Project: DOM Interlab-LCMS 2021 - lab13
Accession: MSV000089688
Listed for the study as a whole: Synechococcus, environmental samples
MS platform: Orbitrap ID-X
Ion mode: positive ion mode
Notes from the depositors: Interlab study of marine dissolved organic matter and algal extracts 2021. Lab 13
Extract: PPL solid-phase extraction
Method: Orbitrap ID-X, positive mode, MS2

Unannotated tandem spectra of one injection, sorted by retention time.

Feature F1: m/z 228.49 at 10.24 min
-----
55.07/51,
57.13/150,
67.12/76,
81.15/275,
91.14/122,
105.17/163,
119.20/158,
120.09/23,
121.22/113,
123.24/179,
133.23/82,
147.26/743,
157.26/185,
165.29/338,
175.29/219,
193.31/94,
211.34/182,
228.49/1000
-----

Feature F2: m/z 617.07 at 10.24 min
-----
107.19/50,
115.19/141,
117.21/1000,
127.20/49,
133.22/49,
135.21/62,
167.24/49,
173.54/64,
173.55/62,
175.31/649,
233.41/308,
235.33/42,
253.36/49,
291.51/161,
349.60/58,
429.58/44,
471.67/42,
517.72/53,
535.71/58,
535.75/57,
581.83/56,
582.80/56,
585.81/41,
599.88/39,
600.03/268,
601.03/107,
616.93/52,
617.07/334
-----

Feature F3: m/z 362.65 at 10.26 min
-----
67.12/274,
81.15/203,
95.18/184,
107.19/169,
109.21/523,
125.22/228,
155.26/420,
173.29/1000,
187.32/679,
203.33/301,
271.40/163,
277.49/432,
285.43/167,
303.46/214,
309.55/184,
331.48/210,
362.67/121
-----

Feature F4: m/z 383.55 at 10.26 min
-----
215.32/203,
231.33/259,
233.35/188,
245.36/232,
259.39/175,
263.39/206,
273.38/189,
273.42/234,
291.41/240,
291.45/198,
307.46/290,
317.49/198,
335.48/304,
335.52/1000,
348.53/196,
367.54/266,
383.71/290
-----

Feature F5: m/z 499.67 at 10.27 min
-----
81.15/102,
93.16/62,
95.18/208,
107.19/65,
109.21/57,
121.22/67,
127.24/56,
131.22/54,
149.24/90,
175.29/70,
291.52/105,
293.54/145,
323.58/131,
339.57/94,
433.62/58,
451.64/113,
465.67/46,
482.69/30,
483.70/41,
499.67/1000,
499.73/36
-----

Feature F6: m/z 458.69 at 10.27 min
-----
173.54/243,
289.43/306,
299.42/235,
303.46/226,
317.45/282,
331.48/397,
349.51/444,
359.51/330,
363.54/275,
367.54/353,
377.53/469,
381.57/412,
391.56/487,
409.56/307,
409.59/1000,
423.62/379,
423.66/155,
441.65/347
-----

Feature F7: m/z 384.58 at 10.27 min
-----
205.33/165,
215.32/178,
233.35/221,
243.34/132,
247.38/173,
257.37/158,
275.40/260,
289.43/161,
293.43/229,
303.42/185,
307.46/268,
317.49/163,
335.48/367,
335.52/1000,
349.55/150,
367.54/232
-----

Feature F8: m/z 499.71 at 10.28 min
-----
81.15/108,
93.16/60,
95.18/217,
107.19/77,
109.21/55,
121.22/71,
149.24/102,
291.52/119,
293.54/140,
323.58/144,
324.58/68,
339.57/109,
419.59/67,
433.61/55,
451.61/54,
451.64/113,
465.67/56,
483.66/27,
483.70/55,
499.67/1000
-----

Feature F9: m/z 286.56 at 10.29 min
-----
57.13/24,
86.15/79,
100.17/130,
155.26/22,
268.53/1000,
269.53/57,
286.54/36,
286.56/317
-----

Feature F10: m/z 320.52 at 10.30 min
-----
85.11/195,
97.20/181,
107.19/107,
109.14/71,
113.14/116,
125.22/297,
133.23/370,
151.26/162,
153.24/130,
161.26/274,
179.28/412,
189.28/204,
203.33/663,
207.31/609,
211.34/503,
225.34/471,
239.36/1000,
243.40/765,
271.42/232
-----

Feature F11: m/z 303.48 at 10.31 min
-----
85.11/467,
97.12/48,
97.20/361,
107.19/202,
109.14/165,
113.14/263,
123.17/46,
125.22/503,
133.23/693,
151.26/323,
153.24/278,
161.26/499,
179.28/714,
185.30/185,
189.28/374,
203.33/786,
207.31/1000,
211.34/766,
225.34/546,
239.36/835,
243.40/527
-----

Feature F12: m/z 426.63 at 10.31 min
-----
173.54/382,
271.40/380,
285.39/340,
289.43/325,
299.42/363,
317.45/548,
331.48/462,
345.48/385,
349.51/671,
359.50/365,
366.55/325,
377.53/1000,
377.57/389,
391.56/314,
395.56/318,
409.59/569
-----

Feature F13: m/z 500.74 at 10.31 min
-----
133.23/401,
173.54/962,
301.44/494,
343.49/437,
361.49/469,
361.52/440,
375.52/464,
375.55/493,
403.57/658,
407.57/538,
407.61/413,
421.57/780,
421.60/987,
435.60/484,
435.63/754,
453.62/958,
453.66/1000,
454.67/660,
461.67/415,
462.68/307,
467.66/565,
467.69/837,
468.70/392,
471.67/538,
485.69/435,
485.73/430
-----

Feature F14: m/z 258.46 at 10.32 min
-----
55.11/63,
67.12/48,
69.14/63,
81.15/117,
83.17/112,
93.16/52,
95.18/112,
97.20/81,
107.19/101,
121.22/76,
163.31/230,
173.30/85,
180.35/207,
181.34/114,
198.38/53,
226.40/1000
-----

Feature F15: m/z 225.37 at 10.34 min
-----
55.07/64,
55.11/84,
81.11/77,
81.15/105,
83.17/84,
85.04/73,
93.16/87,
95.14/98,
95.18/127,
100.21/158,
107.19/79,
109.14/46,
114.08/46,
117.09/53,
118.10/152,
140.13/71,
141.14/188,
144.14/45,
147.26/121,
151.26/1000,
162.13/58,
165.25/103,
165.29/243,
185.17/68,
193.31/200,
225.35/85,
225.37/107,
225.42/410
-----

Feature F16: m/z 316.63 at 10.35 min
-----
70.13/34,
71.16/58,
81.15/51,
85.19/51,
88.16/98,
95.18/37,
106.19/230,
133.23/38,
173.54/38,
257.37/40,
257.41/37,
267.46/35,
285.45/39,
316.58/31,
316.60/37,
316.63/1000,
316.66/20
-----

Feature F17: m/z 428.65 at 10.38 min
-----
173.54/192,
241.36/219,
259.39/240,
273.42/256,
287.41/220,
301.44/423,
319.47/479,
329.46/276,
333.50/347,
337.50/212,
347.49/391,
351.53/339,
361.52/461,
379.55/1000,
393.58/358,
411.61/347
-----

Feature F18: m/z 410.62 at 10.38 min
-----
179.28/619,
197.28/430,
259.39/318,
273.42/310,
277.42/479,
287.45/315,
301.44/500,
315.47/516,
319.47/352,
333.50/757,
343.49/538,
361.52/994,
375.55/503,
379.55/404,
393.58/1000,
410.62/443
-----

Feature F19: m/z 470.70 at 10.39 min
-----
173.54/384,
301.44/285,
329.46/355,
343.49/356,
361.52/508,
375.55/420,
379.55/351,
389.55/501,
393.58/333,
403.58/472,
403.61/296,
421.57/278,
421.60/1000,
421.64/375,
422.61/281,
435.63/406,
435.67/374,
453.66/578,
453.70/261
-----

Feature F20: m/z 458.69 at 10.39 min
-----
173.54/296,
271.40/295,
299.42/375,
317.45/392,
331.48/341,
349.51/437,
359.50/505,
363.54/315,
367.54/318,
377.53/560,
381.57/399,
391.56/547,
391.60/350,
409.55/306,
409.59/1000,
423.62/341,
423.66/282,
458.78/193
-----

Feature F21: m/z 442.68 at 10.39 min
-----
255.39/230,
273.42/278,
283.41/243,
287.45/264,
301.44/264,
315.47/373,
333.50/398,
343.49/294,
347.53/397,
361.52/447,
365.56/294,
375.55/515,
393.54/476,
393.58/1000,
407.61/451,
425.64/506,
442.79/209
-----

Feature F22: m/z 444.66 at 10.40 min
-----
247.38/236,
275.40/253,
289.43/267,
303.42/387,
317.45/330,
317.49/237,
335.48/395,
345.51/247,
363.50/582,
363.54/275,
367.54/416,
377.53/341,
377.57/392,
395.56/1000,
395.60/367,
409.63/286
-----

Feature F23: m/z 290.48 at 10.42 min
-----
67.12/46,
109.21/68,
111.15/264,
111.19/48,
115.15/30,
121.22/37,
135.25/80,
145.24/54,
153.28/196,
163.27/271,
173.27/50,
181.30/422,
191.30/476,
209.32/200,
227.35/1000,
228.36/45,
241.38/513
-----

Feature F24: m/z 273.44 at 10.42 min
-----
67.12/136,
83.13/159,
85.11/21,
109.21/163,
111.15/706,
111.19/181,
115.15/75,
121.22/138,
135.25/253,
145.24/186,
153.28/491,
163.27/617,
173.27/133,
181.30/868,
191.30/888,
209.32/613,
227.35/1000,
241.38/125
-----

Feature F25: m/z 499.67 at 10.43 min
-----
81.15/96,
87.11/27,
93.16/91,
95.18/281,
107.19/100,
109.21/73,
121.22/122,
131.22/100,
135.25/74,
149.24/128,
217.34/73,
255.28/54,
291.52/187,
292.53/70,
323.58/258,
324.58/90,
339.57/87,
451.64/124,
465.67/41,
483.70/30,
499.67/1000,
499.73/52
-----

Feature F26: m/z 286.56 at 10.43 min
-----
57.13/40,
58.12/153,
71.16/19,
118.20/196,
286.56/1000
-----

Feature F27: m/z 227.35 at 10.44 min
-----
55.07/255,
67.12/252,
83.13/565,
93.16/268,
95.18/208,
97.16/199,
107.19/255,
109.21/179,
111.15/42,
111.15/732,
111.19/217,
119.09/60,
120.09/44,
121.22/211,
126.14/72,
135.25/373,
142.12/71,
143.13/164,
153.28/1000,
163.27/493,
164.13/47,
181.30/676,
187.14/45,
187.17/60,
191.30/285,
227.35/329
-----

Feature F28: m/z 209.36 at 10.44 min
-----
55.07/56,
67.12/43,
69.10/15,
79.10/14,
81.15/51,
83.13/67,
85.04/201,
86.05/31,
93.16/77,
103.07/29,
107.19/44,
111.15/127,
111.19/53,
120.86/13,
126.11/38,
127.10/14,
131.22/45,
135.25/61,
144.14/32,
149.24/53,
155.88/13,
163.27/76,
181.30/46,
191.30/89,
194.32/132,
198.19/14,
209.32/140,
209.36/1000
-----

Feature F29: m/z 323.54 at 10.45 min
-----
59.11/662,
81.15/270,
105.17/120,
109.17/162,
119.20/290,
121.22/119,
133.23/171,
161.26/213,
245.43/134,
273.46/1000,
274.46/131,
291.45/129,
291.48/284,
305.51/145,
307.55/130,
323.50/158
-----

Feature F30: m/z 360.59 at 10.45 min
-----
81.15/153,
85.15/158,
93.16/212,
107.19/153,
111.15/151,
173.30/293,
197.33/148,
215.36/433,
233.38/1000,
234.39/187,
247.41/265,
261.41/228,
279.44/348,
293.47/191,
307.53/251,
311.49/376
-----

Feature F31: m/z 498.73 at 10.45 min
-----
81.15/319,
83.17/218,
93.16/241,
95.18/893,
107.19/260,
109.21/279,
121.22/312,
127.24/231,
131.22/399,
137.23/219,
149.24/300,
255.28/252,
291.52/694,
323.58/1000,
339.57/313,
449.63/272,
449.66/293,
463.69/194,
467.61/256,
481.68/110,
481.72/154
-----

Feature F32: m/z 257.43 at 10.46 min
-----
69.14/272,
95.18/219,
107.19/120,
109.21/146,
113.17/127,
119.20/179,
121.22/335,
133.23/124,
137.23/186,
146.84/34,
146.85/34,
161.29/576,
179.32/1000,
189.31/226,
197.35/193,
207.34/903,
225.37/124,
243.40/267
-----

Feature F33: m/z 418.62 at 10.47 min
-----
111.15/200,
129.18/211,
136.25/468,
137.18/192,
153.24/338,
167.20/81,
173.54/336,
183.28/174,
199.26/310,
201.31/380,
287.41/134,
309.44/145,
337.50/151,
369.52/404,
387.55/1000,
388.55/209,
401.62/180,
418.60/176,
418.71/240,
418.75/713
-----

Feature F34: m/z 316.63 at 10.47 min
-----
70.13/38,
71.16/62,
85.19/37,
88.16/103,
106.19/275,
207.34/14,
267.42/13,
316.63/1000,
316.68/7
-----

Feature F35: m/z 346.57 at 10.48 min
-----
95.14/62,
111.15/46,
163.27/64,
205.33/196,
219.36/99,
223.35/72,
237.38/410,
238.39/53,
247.38/951,
248.38/142,
255.38/39,
265.41/169,
279.44/1000,
280.44/167,
297.46/113,
311.49/101
-----

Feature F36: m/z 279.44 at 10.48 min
-----
95.14/42,
95.18/48,
107.16/43,
109.21/46,
111.15/52,
135.18/66,
145.25/44,
149.17/40,
159.27/69,
177.30/46,
201.25/193,
201.33/61,
205.33/88,
219.27/420,
219.36/80,
220.28/51,
229.35/43,
247.38/426,
279.37/1000,
279.44/116,
279.56/46
-----

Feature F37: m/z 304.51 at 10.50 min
-----
81.15/219,
93.16/76,
95.18/111,
99.18/74,
125.18/174,
135.25/178,
149.28/113,
159.27/412,
177.30/985,
179.32/91,
205.33/164,
209.36/1000,
223.35/153,
237.38/85,
255.41/333,
287.47/71
-----

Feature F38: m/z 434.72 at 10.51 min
-----
69.14/50,
81.15/65,
83.17/44,
95.18/81,
97.20/54,
102.16/69,
109.21/50,
133.23/42,
134.16/248,
136.18/81,
137.18/21,
137.23/41,
153.19/82,
217.41/150,
235.44/137,
267.44/47,
267.50/58,
284.54/73,
299.55/169,
342.59/55,
402.67/1000,
403.67/176,
417.68/25,
434.72/142,
434.76/45,
434.79/23
-----

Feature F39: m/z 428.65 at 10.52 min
-----
163.27/148,
181.30/1000,
259.39/173,
273.42/168,
301.44/227,
319.47/255,
329.50/157,
333.50/215,
347.49/243,
351.53/209,
361.52/268,
361.56/293,
379.55/551,
379.59/150,
393.58/217,
411.61/258,
428.76/66
-----

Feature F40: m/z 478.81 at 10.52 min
-----
81.15/33,
85.11/29,
95.18/45,
102.16/35,
141.16/40,
158.20/26,
173.54/49,
254.54/50,
266.55/67,
284.58/446,
285.58/93,
302.61/344,
303.61/69,
308.60/32,
326.63/114,
344.66/77,
367.67/72,
383.57/36,
401.59/37,
429.62/45,
442.76/68,
447.64/47,
460.78/153,
461.67/52,
461.71/25,
461.79/44,
478.68/34,
478.81/1000
-----

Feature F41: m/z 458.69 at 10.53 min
-----
93.16/248,
119.20/240,
121.22/312,
173.55/325,
291.52/384,
317.45/264,
331.48/298,
349.51/465,
359.51/378,
363.54/319,
377.53/598,
381.57/276,
391.56/519,
409.59/1000,
423.62/434,
423.66/232,
426.69/634,
427.69/153,
441.65/421,
458.67/155,
458.75/248
-----

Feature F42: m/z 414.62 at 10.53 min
-----
217.34/186,
245.36/346,
259.39/248,
273.38/378,
277.42/315,
287.41/324,
305.44/639,
319.47/222,
323.47/179,
333.46/486,
337.50/430,
347.49/303,
347.53/191,
365.52/1000,
365.56/247,
397.58/278,
414.75/240,
414.77/203
-----

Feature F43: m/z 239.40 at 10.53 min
-----
57.09/317,
81.15/428,
93.16/274,
95.18/291,
105.17/356,
119.20/334,
121.22/289,
123.20/246,
133.23/227,
135.25/248,
161.29/955,
175.32/222,
189.31/288,
207.34/876,
211.38/639,
239.40/1000
-----

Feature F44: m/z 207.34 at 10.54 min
-----
55.07/27,
67.12/88,
79.13/109,
81.15/205,
85.04/519,
91.14/205,
93.16/119,
95.18/154,
103.07/98,
105.17/269,
119.20/501,
121.10/34,
123.20/260,
126.11/119,
133.23/217,
144.14/96,
145.25/82,
147.26/128,
161.29/1000,
167.18/40,
179.32/110,
189.31/230,
207.34/598
-----

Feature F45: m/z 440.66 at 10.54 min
-----
271.40/304,
285.43/293,
299.42/412,
313.45/371,
317.45/319,
331.48/571,
345.51/553,
349.51/506,
359.50/478,
363.54/414,
373.53/408,
391.56/1000,
392.57/258,
405.59/420,
409.59/344,
423.62/774,
423.66/223,
440.67/237,
440.75/112
-----

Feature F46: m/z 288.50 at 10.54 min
-----
57.09/55,
81.15/42,
93.16/38,
95.18/42,
106.19/47,
119.20/50,
121.22/71,
135.25/61,
160.28/48,
175.32/100,
178.31/72,
210.37/56,
211.38/408,
239.40/1000,
288.55/602,
288.58/335
-----

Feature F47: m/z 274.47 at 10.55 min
-----
69.14/62,
95.18/69,
119.20/101,
121.22/81,
133.23/62,
161.29/392,
179.32/397,
189.31/118,
197.35/97,
207.34/1000,
225.37/266,
239.40/132,
243.40/459,
257.43/191,
274.53/155,
274.55/281
-----

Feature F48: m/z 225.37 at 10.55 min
-----
81.15/187,
83.17/178,
85.04/128,
95.18/226,
97.16/185,
100.07/69,
100.21/217,
109.14/108,
114.08/85,
117.09/147,
118.10/446,
119.20/248,
123.20/237,
140.13/67,
141.14/81,
144.10/106,
146.85/50,
147.26/179,
161.29/419,
162.13/201,
165.29/146,
179.32/191,
185.17/47,
189.31/151,
193.31/160,
207.34/1000,
225.37/264,
225.42/860
-----

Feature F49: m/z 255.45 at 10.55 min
-----
69.14/297,
95.18/392,
107.19/404,
109.21/588,
111.15/304,
121.22/358,
135.25/388,
137.23/261,
139.21/288,
159.27/382,
177.30/692,
179.32/350,
191.37/646,
219.39/380,
223.35/279,
237.42/1000
-----

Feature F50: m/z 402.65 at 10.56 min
-----
167.24/454,
205.33/260,
215.32/271,
233.35/311,
261.37/438,
261.41/363,
265.41/237,
275.40/252,
293.43/437,
303.46/1000,
307.46/265,
321.45/473,
325.49/260,
335.52/979,
353.51/796,
367.58/251,
402.67/241
-----

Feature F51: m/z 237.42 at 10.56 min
-----
69.10/47,
81.15/280,
95.18/499,
107.19/380,
109.21/435,
121.22/509,
135.25/278,
137.23/647,
151.26/431,
159.27/388,
161.29/372,
177.30/481,
177.34/322,
179.32/502,
205.33/347,
219.39/493,
237.42/1000
-----
